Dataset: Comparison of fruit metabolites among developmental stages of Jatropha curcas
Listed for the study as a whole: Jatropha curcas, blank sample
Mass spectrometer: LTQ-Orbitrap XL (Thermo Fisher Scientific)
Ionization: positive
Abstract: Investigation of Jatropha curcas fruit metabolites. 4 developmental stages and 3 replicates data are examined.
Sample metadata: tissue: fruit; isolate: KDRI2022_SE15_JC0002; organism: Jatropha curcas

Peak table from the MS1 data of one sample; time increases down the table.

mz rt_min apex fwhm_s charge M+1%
132.004 0.35 5.7e5 19 1 2
116.976 0.54 8.0e4 177 - -
132.003 0.67 5.3e5 15 - -
158.007 0.70 7.2e4 9 - -
235.175 0.70 6.8e4 52 - -
102.013 0.86 3.4e5 38 - -
158.000 0.86 8.8e4 12 - -
235.176 0.86 7.9e4 17 - -
235.186 0.86 7.5e4 27 - -
412.202 0.92 9.7e4 50 - -
176.032 1.08 6.5e4 12 - -
132.004 1.21 4.6e5 25 - -
102.013 1.53 3.3e5 21 - -
132.003 1.59 4.1e5 25 - -
235.176 1.82 6.4e4 17 - -
171.149 2.01 4.6e5 14 - -
103.112 2.04 1.7e5 42 - -
121.122 2.07 5.9e5 46 - -
132.003 2.07 3.5e5 12 - -
132.004 2.21 3.0e5 8 - -
235.185 2.27 6.6e4 121 - -
130.008 2.37 5.9e5 14 - -
130.008 2.63 5.7e5 15 - -
436.342 2.88 1.1e5 175 - -
171.149 2.91 5.4e5 126 - -
151.096 2.91 7.1e4 231 - -
185.117 2.95 6.4e4 50 - -
269.247 2.98 1.0e5 161 - -
300.289 3.01 1.4e5 142 1 18
235.176 3.01 7.7e4 38 - -
286.237 3.01 6.3e4 23 - -
235.176 3.07 7.9e4 15 - -
1146.753 3.17 1.2e5 181 - -
235.185 3.33 7.1e4 37 - -
131.052 3.36 1.0e5 150 - -
150.058 3.39 8.0e4 252 - -
328.320 3.42 1.6e5 90 - -
185.117 3.42 6.6e4 37 - -
103.112 3.69 5.1e5 71 - -
244.190 3.81 7.2e4 21 - -
134.987 3.85 3.5e5 98 - -
241.216 3.85 9.4e4 134 - -
342.300 3.85 6.4e4 31 - -
1147.756 3.91 9.1e4 185 - -
255.231 3.94 2.8e5 184 - -
284.266 3.94 1.2e5 168 - -
558.585 3.94 7.0e4 8 3 63
314.268 3.94 6.9e4 21 - -
102.013 4.01 1.6e5 72 - -
553.260 4.01 8.5e4 76 3 75
218.060 4.04 2.3e5 31 - -
235.175 4.07 9.3e4 12 - -
235.186 4.07 8.3e4 15 - -
204.026 4.17 2.0e5 96 - -
176.032 4.20 1.5e5 87 - -
551.852 4.20 8.5e4 54 - -
195.063 4.27 8.6e4 66 - -
103.112 4.36 6.3e5 44 - -
223.057 4.40 9.7e4 66 - -
545.943 4.40 6.3e4 23 3 86
119.107 4.49 6.5e4 103 - -
185.117 4.55 6.3e4 18 - -
103.112 4.58 6.5e5 9 - -
128.019 4.61 1.3e5 5 - -
112.006 4.64 6.6e5 5 - -
411.203 4.64 3.5e5 20 - -
129.039 4.64 2.5e5 10 - -
562.838 4.67 2.7e5 17 2 45
215.993 4.67 1.4e5 11 - -
146.165 4.67 1.0e5 17 - -
152.032 4.70 2.2e5 6 - -
161.030 4.70 9.8e4 34 - -
129.020 4.75 4.4e5 8 - -
180.131 4.75 1.1e5 34 - -
189.079 4.75 1.0e5 20 - -
199.453 4.75 7.4e4 8 - -
151.029 4.77 2.1e5 6 - -
338.470 4.77 1.6e5 21 - -
280.979 4.77 1.5e5 21 - -
339.469 4.77 1.1e5 22 - -
546.917 4.80 1.6e5 18 2 74
289.985 4.80 1.5e5 6 2 32
281.480 4.80 1.3e5 6 - -
188.083 4.80 1.2e5 29 - -
431.937 4.80 1.0e5 21 - -
433.435 4.80 8.1e4 18 - -
476.927 4.80 7.5e4 19 - -
584.393 4.80 7.4e4 21 - -
452.951 4.80 6.4e4 7 - -
139.527 4.82 3.9e5 24 - -
432.436 4.82 1.5e5 22 - -
131.521 4.82 1.3e5 27 - -
431.437 4.82 1.1e5 21 - -
188.085 4.82 7.9e4 15 - -
282.479 4.82 7.7e4 7 - -
346.975 4.82 7.2e4 11 2 71
151.019 4.82 6.6e4 10 - -
110.007 4.85 5.4e5 4 - -
418.939 4.85 1.2e5 21 2 79
140.526 4.85 1.1e5 25 - -
545.917 4.85 1.1e5 19 - -
582.250 4.85 9.6e4 18 - -
491.277 4.85 9.6e4 16 3 67
110.509 4.85 8.7e4 25 - -
151.050 4.85 7.7e4 16 - -
524.904 4.85 7.7e4 22 - -
611.891 4.85 7.7e4 18 - -
543.924 4.85 7.4e4 10 3 82
381.961 4.85 7.3e4 19 - -
265.008 4.85 7.2e4 12 - -
518.422 4.85 7.0e4 18 - -
153.029 4.85 7.0e4 19 - -
519.421 4.85 6.7e4 13 - -
152.033 4.87 5.3e5 19 - -
283.026 4.87 4.5e5 12 1 18
267.020 4.87 4.4e5 21 - -
194.147 4.87 2.9e5 12 - -
442.986 4.87 2.8e5 21 - -
172.071 4.87 2.6e5 16 - -
497.910 4.87 2.2e5 21 - -
223.982 4.87 2.1e5 18 - -
468.914 4.87 1.9e5 19 - -
103.051 4.87 1.8e5 10 - -
444.984 4.87 1.5e5 18 - -
165.051 4.87 1.5e5 22 - -
400.939 4.87 1.4e5 21 - -
151.026 4.87 1.4e5 9 - -
151.048 4.87 1.3e5 9 - -
269.995 4.87 1.3e5 21 - -
417.439 4.87 1.3e5 19 - -
288.042 4.87 1.1e5 13 - -
253.983 4.87 1.1e5 22 - -
170.072 4.87 9.9e4 15 - -
401.940 4.87 9.8e4 21 - -
151.023 4.87 9.7e4 18 - -
381.463 4.87 8.8e4 21 - -
151.021 4.87 8.2e4 13 - -
697.875 4.87 8.1e4 13 1 69
582.916 4.87 8.0e4 12 3 99
661.898 4.87 7.9e4 13 - -
413.922 4.87 7.6e4 21 - -
534.419 4.87 7.3e4 15 - -
248.157 4.87 7.0e4 18 - -
260.010 4.87 6.7e4 10 - -
188.718 4.87 6.7e4 22 - -
188.724 4.87 6.6e4 22 - -
548.417 4.87 6.6e4 16 - -
658.904 4.87 6.5e4 12 - -
668.902 4.87 6.5e4 12 - -
188.077 4.90 5.5e5 13 - -
496.909 4.90 3.8e5 21 - -
384.926 4.90 3.7e5 21 1 42
170.047 4.90 3.4e5 13 - -
244.021 4.90 3.0e5 21 - -
227.984 4.90 2.6e5 22 - -
211.093 4.90 2.2e5 19 - -
192.062 4.90 1.7e5 18 - -
252.985 4.90 1.7e5 13 - -
143.050 4.90 1.4e5 16 - -
146.030 4.90 1.3e5 15 - -
469.915 4.90 1.2e5 12 - -
470.911 4.90 1.1e5 18 - -
554.899 4.90 1.1e5 13 - -
182.957 4.90 1.1e5 12 - -
302.057 4.90 9.7e4 16 - -
124.025 4.90 9.6e4 18 - -
581.894 4.90 8.4e4 13 2 108
190.075 4.90 8.3e4 9 - -
187.057 4.90 7.6e4 7 - -
446.935 4.90 7.4e4 10 - -
538.937 4.90 7.3e4 16 - -
188.729 4.90 6.5e4 18 - -
668.880 4.90 6.4e4 16 - -
245.995 4.90 6.4e4 18 - -
147.050 4.92 6.7e5 22 1 11
337.970 4.92 6.2e5 22 1 26
311.972 4.92 4.1e5 21 1 18
269.949 4.92 3.8e5 21 - -
114.988 4.92 3.8e5 21 - -
310.975 4.92 3.7e5 22 - -
383.929 4.92 3.6e5 21 - -
329.006 4.92 3.1e5 22 1 36
498.906 4.92 2.6e5 21 1 45
175.045 4.92 2.5e5 18 - -
395.960 4.92 2.4e5 18 - -
443.987 4.92 1.6e5 18 - -
417.940 4.92 1.4e5 18 - -
418.438 4.92 1.3e5 19 - -
584.892 4.92 1.3e5 18 1 60
518.922 4.92 1.3e5 15 - -
397.958 4.92 1.1e5 19 - -
174.025 4.92 1.0e5 22 - -
288.956 4.92 9.8e4 19 - -
447.433 4.92 9.7e4 16 2 86
451.950 4.92 9.4e4 21 - -
199.452 4.92 9.1e4 19 - -
669.882 4.92 8.4e4 10 - -
461.431 4.92 8.1e4 15 - -
612.887 4.92 7.5e4 16 - -
445.984 4.92 7.5e4 15 - -
